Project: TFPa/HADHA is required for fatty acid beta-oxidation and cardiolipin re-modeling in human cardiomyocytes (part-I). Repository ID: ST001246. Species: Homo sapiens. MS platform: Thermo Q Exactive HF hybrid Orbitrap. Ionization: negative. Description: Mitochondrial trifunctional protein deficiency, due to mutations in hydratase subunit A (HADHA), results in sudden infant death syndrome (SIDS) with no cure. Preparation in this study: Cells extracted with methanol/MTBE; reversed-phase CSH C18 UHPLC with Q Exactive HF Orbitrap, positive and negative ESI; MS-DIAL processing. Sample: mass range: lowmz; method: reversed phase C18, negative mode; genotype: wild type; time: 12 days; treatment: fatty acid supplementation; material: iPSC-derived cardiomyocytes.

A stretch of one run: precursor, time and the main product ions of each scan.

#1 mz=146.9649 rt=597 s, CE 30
70.5838; 100

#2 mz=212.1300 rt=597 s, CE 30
92.0493; 30,
136.0428; 21,
141.0005; 29,
146.0965; 44,
148.1122; 100,
156.0117; 21

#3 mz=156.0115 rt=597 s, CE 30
79.9800; 4,
92.0493; 40,
156.0115; 100

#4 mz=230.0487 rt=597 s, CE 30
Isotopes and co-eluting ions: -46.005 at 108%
77.3056; 20,
100.7442; 25,
152.3915; 22,
183.3688; 22,
184.0430; 44,
217.9567; 100

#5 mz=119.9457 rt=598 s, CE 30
84.9469; 100,
89.8999; 92

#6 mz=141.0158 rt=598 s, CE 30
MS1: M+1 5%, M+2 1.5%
97.2818; 20,
141.0191; 100

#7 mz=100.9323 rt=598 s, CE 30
99.9245; 55,
100.9323; 100

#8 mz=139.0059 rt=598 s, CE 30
85.7575; 4,
96.9588; 100,
109.4956; 5,
128.8174; 5,
139.0060; 42

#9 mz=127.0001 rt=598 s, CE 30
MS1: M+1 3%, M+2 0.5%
75.3243; 100,
106.8300; 92

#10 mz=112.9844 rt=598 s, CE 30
71.1025; 100,
75.0952; 74,
77.9060; 72,
79.0482; 77,
82.9545; 82,
83.0123; 88,
86.9375; 78,
90.9612; 81,
96.9788; 93,
97.1212; 84,
100.0348; 72,
107.9430; 98,
111.0106; 73

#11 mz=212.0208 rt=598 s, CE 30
92.0492; 26,
134.0269; 6,
136.0426; 24,
141.0004; 28,
146.0965; 46,
148.1121; 100,
156.0116; 17

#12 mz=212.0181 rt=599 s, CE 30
92.0493; 31,
134.0268; 5,
136.0425; 20,
141.0004; 35,
146.0965; 45,
148.1122; 100,
156.0114; 20,
212.0144; 6

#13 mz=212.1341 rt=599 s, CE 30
92.0493; 28,
136.0428; 19,
141.0005; 28,
146.0965; 45,
148.1122; 100,
156.0116; 19

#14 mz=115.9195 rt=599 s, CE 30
89.0133; 24,
99.9244; 25,
115.9196; 100

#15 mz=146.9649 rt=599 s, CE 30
75.4233; 87,
82.3518; 88,
88.1594; 90,
94.3237; 96,
102.3913; 100,
128.3059; 98

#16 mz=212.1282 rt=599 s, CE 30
92.0493; 29,
136.0426; 22,
141.0004; 31,
146.0964; 40,
148.1121; 100,
156.0114; 20

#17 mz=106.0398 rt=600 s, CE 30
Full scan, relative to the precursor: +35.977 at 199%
101.2446; 3,
106.0399; 100

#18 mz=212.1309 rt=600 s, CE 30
92.0493; 26,
134.0271; 7,
136.0427; 21,
141.0004; 29,
146.0965; 45,
148.1121; 100,
156.0114; 21

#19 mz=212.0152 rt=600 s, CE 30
92.0494; 28,
134.0264; 6,
136.0426; 20,
141.0004; 28,
146.0965; 43,
148.1121; 100,
156.0113; 22,
212.0116; 6

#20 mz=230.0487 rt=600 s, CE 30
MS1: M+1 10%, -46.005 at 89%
88.5703; 28,
101.1030; 25,
184.0440; 100,
218.7582; 55

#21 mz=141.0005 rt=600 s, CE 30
74.3053; 95,
81.0554; 98,
90.2461; 96,
90.5447; 100,
135.2471; 99

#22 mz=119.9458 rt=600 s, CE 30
90.1956; 100,
92.4042; 93

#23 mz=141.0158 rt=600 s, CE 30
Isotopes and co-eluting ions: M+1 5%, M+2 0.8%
79.3176; 48,
91.5971; 50,
141.0189; 100

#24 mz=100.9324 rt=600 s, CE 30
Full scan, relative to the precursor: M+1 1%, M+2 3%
74.9311; 1,
100.9323; 100

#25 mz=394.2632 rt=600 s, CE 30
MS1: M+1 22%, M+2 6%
93.0060; 58,
116.0752; 75,
214.0270; 68,
220.0760; 91,
326.1921; 83,
387.6933; 100

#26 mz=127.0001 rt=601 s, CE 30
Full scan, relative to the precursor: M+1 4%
80.6007; 100,
83.7058; 66,
86.1644; 77

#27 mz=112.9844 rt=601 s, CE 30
110.3927; 100

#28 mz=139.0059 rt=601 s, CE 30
96.9588; 100,
139.0065; 26

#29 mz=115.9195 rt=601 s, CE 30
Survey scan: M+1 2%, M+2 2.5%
89.0132; 21,
99.9247; 21,
115.9196; 100

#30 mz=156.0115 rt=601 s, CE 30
88.0027; 2,
92.0493; 40,
156.0115; 100

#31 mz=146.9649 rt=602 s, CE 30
87.3587; 97,
108.2062; 100

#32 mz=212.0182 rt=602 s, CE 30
92.0494; 31,
136.0426; 24,
141.0003; 29,
146.0966; 42,
148.1122; 100,
156.0115; 18

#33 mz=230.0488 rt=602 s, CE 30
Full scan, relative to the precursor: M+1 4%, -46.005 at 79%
104.2561; 47,
110.2526; 38,
146.5755; 39,
184.0427; 64,
218.7382; 100

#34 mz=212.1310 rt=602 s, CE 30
92.0494; 28,
134.0269; 6,
136.0427; 20,
141.0005; 28,
146.0965; 46,
148.1122; 100,
156.0116; 19

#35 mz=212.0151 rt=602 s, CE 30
92.0493; 27,
136.0426; 20,
141.0004; 25,
146.0965; 43,
148.1122; 100,
156.0114; 18

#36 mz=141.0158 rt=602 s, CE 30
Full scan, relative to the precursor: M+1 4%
104.6745; 99,
111.0129; 100,
135.1924; 98

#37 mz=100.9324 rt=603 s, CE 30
99.9246; 57,
100.9324; 100

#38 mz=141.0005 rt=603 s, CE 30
99.0052; 84,
115.9194; 100,
132.9920; 85,
136.1460; 77

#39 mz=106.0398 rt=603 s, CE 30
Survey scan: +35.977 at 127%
82.1490; 3,
106.0399; 100

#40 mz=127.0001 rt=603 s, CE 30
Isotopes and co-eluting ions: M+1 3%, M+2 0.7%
91.6930; 80,
91.7005; 88,
114.9010; 100

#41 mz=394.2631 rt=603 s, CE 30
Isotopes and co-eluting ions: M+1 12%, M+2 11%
85.8629; 89,
96.1250; 93,
116.9664; 91,
246.0221; 100,
378.0267; 79

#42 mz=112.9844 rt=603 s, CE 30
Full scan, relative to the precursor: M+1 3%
70.8883; 94,
74.9425; 68,
79.9653; 94,
89.9973; 77,
90.0519; 100,
103.0689; 94,
110.0720; 94

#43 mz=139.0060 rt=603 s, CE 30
96.9588; 100,
97.8822; 5,
139.0059; 39

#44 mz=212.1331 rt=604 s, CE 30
92.0493; 28,
134.0268; 5,
136.0426; 22,
141.0004; 29,
146.0964; 45,
148.1122; 100,
156.0116; 22

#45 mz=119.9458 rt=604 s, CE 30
120.0188; 10,
120.0556; 100

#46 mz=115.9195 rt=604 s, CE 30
89.0134; 10,
99.9246; 25,
115.9196; 100

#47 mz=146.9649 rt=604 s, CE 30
82.1095; 95,
83.8986; 86,
93.9738; 83,
115.0310; 100

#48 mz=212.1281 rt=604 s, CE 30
92.0493; 30,
134.0271; 6,
136.0426; 26,
141.0005; 28,
146.0965; 49,
148.1121; 100,
156.0115; 21

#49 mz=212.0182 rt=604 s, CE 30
92.0493; 28,
136.0427; 22,
141.0005; 25,
146.0965; 44,
148.1121; 100,
156.0116; 20

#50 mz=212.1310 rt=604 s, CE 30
92.0493; 28,
134.0268; 8,
136.0426; 21,
141.0005; 30,
146.0965; 50,
148.1122; 100,
156.0116; 22

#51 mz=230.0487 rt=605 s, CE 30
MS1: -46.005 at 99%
71.1867; 54,
97.7279; 39,
182.4113; 43,
184.0420; 57,
217.8907; 47,
217.9115; 100

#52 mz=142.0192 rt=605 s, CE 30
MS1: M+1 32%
75.7510; 91,
116.6186; 92,
134.7930; 100

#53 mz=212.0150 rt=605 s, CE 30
92.0493; 32,
134.0270; 5,
136.0426; 21,
141.0005; 33,
146.0965; 43,
148.1122; 100,
156.0115; 25

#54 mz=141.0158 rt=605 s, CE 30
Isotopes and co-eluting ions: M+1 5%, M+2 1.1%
74.2839; 97,
76.4443; 96,
103.4138; 100,
121.7096; 92

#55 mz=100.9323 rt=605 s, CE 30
99.9246; 57,
100.9112; 1,
100.9324; 100

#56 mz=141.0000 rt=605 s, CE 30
96.1308; 85,
141.0016; 100

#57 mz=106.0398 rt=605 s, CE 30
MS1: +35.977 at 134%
70.1869; 4,
86.5423; 4,
102.9965; 4,
106.0399; 100

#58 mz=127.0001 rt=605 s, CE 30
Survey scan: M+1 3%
72.9055; 80,
90.5751; 100,
111.4705; 99

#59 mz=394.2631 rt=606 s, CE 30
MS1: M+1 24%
73.7620; 21,
77.2146; 24,
134.5443; 23,
140.1305; 23,
154.4382; 23,
215.5176; 38,
215.5421; 100,
230.8408; 27

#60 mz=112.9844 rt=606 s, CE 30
85.0724; 75,
86.9790; 93,
87.9410; 100,
92.9077; 94,
98.0822; 88,
101.1043; 95,
107.8448; 77,
110.1408; 89

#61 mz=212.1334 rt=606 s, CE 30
92.0493; 33,
136.0427; 23,
141.0004; 33,
146.0964; 49,
148.1121; 100,
156.0113; 22

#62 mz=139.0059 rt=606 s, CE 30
72.8807; 5,
95.4084; 4,
95.7965; 5,
96.9588; 100,
103.2999; 5,
139.0060; 36

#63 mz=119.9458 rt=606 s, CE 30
74.0621; 84,
93.3769; 84,
103.1438; 100

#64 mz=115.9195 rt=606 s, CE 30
89.0132; 19,
99.9246; 28,
115.9195; 100

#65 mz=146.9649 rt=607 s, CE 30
79.9776; 100,
85.3411; 89

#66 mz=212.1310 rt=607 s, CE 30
92.0493; 26,
134.0269; 6,
136.0427; 22,
141.0004; 30,
146.0965; 43,
148.1122; 100,
156.0117; 20,
212.1345; 6

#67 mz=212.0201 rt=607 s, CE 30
92.0493; 27,
136.0427; 23,
141.0004; 29,
146.0965; 50,
148.1121; 100,
156.0117; 22

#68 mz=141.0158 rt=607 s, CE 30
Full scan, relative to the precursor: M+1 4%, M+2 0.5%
72.0135; 82,
73.0065; 87,
73.9386; 90,
75.0299; 91,
79.0422; 83,
90.0193; 92,
101.9818; 97,
113.9887; 100,
136.9874; 100,
137.9907; 90

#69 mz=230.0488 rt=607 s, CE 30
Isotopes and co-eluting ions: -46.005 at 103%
147.4857; 53,
184.0433; 100,
203.9731; 54,
217.5534; 89,
217.5754; 76

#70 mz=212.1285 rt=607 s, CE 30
92.0493; 31,
134.0267; 8,
136.0426; 27,
141.0004; 34,
146.0965; 47,
148.1122; 100,
156.0116; 20

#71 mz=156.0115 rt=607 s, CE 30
78.9719; 2,
79.9799; 2,
88.0028; 2,
92.0493; 41,
129.0443; 2,
156.0115; 100

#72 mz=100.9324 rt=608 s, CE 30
99.9246; 53,
100.9323; 100

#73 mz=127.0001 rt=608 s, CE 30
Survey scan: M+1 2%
81.5970; 100,
82.8870; 96,
83.0924; 97

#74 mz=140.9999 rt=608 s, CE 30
75.3527; 75,
97.7887; 74,
118.5546; 100

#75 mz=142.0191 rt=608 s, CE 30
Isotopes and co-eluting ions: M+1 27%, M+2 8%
102.5379; 95,
103.5957; 91,
104.0734; 100,
137.6599; 88

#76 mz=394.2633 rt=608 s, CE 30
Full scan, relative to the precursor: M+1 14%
76.1274; 47,
115.7991; 51,
219.3111; 100,
243.7471; 51

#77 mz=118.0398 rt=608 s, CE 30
91.0289; 47,
100.9247; 21,
118.0398; 100

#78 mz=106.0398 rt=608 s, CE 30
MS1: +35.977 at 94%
78.8396; 4,
88.3757; 4,
97.2005; 4,
106.0399; 100

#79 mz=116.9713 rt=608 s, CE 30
90.0085; 6,
99.9246; 100

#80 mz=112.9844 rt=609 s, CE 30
84.7280; 100,
91.0597; 92,
110.0203; 90

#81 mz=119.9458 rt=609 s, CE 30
80.4040; 100,
107.0008; 97

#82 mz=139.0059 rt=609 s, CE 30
72.0138; 4,
96.9588; 100,
139.0061; 40

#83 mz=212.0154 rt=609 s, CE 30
92.0493; 31,
136.0427; 21,
141.0005; 30,
146.0965; 46,
148.1122; 100,
156.0114; 21

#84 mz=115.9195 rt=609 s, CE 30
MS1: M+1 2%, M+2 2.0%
89.0130; 17,
99.9243; 22,
115.9195; 100

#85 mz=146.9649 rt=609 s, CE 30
79.4604; 91,
120.7747; 100

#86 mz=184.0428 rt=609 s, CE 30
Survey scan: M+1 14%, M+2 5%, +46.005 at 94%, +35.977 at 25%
76.9687; 6,
94.9793; 4,
134.0267; 1,
148.0211; 1,
157.0513; 1,
164.0158; 1,
166.0321; 13,
182.0270; 2,
184.0427; 100

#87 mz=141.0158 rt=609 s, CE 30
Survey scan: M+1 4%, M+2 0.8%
72.1424; 91,
75.5177; 83,
76.8693; 77,
86.1347; 85,
89.7797; 91,
122.9166; 100

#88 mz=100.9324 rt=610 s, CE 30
99.9246; 55,
100.9324; 100

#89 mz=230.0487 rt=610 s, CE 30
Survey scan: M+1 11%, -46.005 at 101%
111.1062; 47,
131.1626; 53,
184.0436; 100,
203.9731; 69

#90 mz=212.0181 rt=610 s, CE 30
92.0493; 31,
134.0270; 6,
136.0428; 20,
141.0004; 31,
146.0965; 42,
148.1121; 100,
156.0115; 20

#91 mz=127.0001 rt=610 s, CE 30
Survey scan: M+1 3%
113.9347; 100
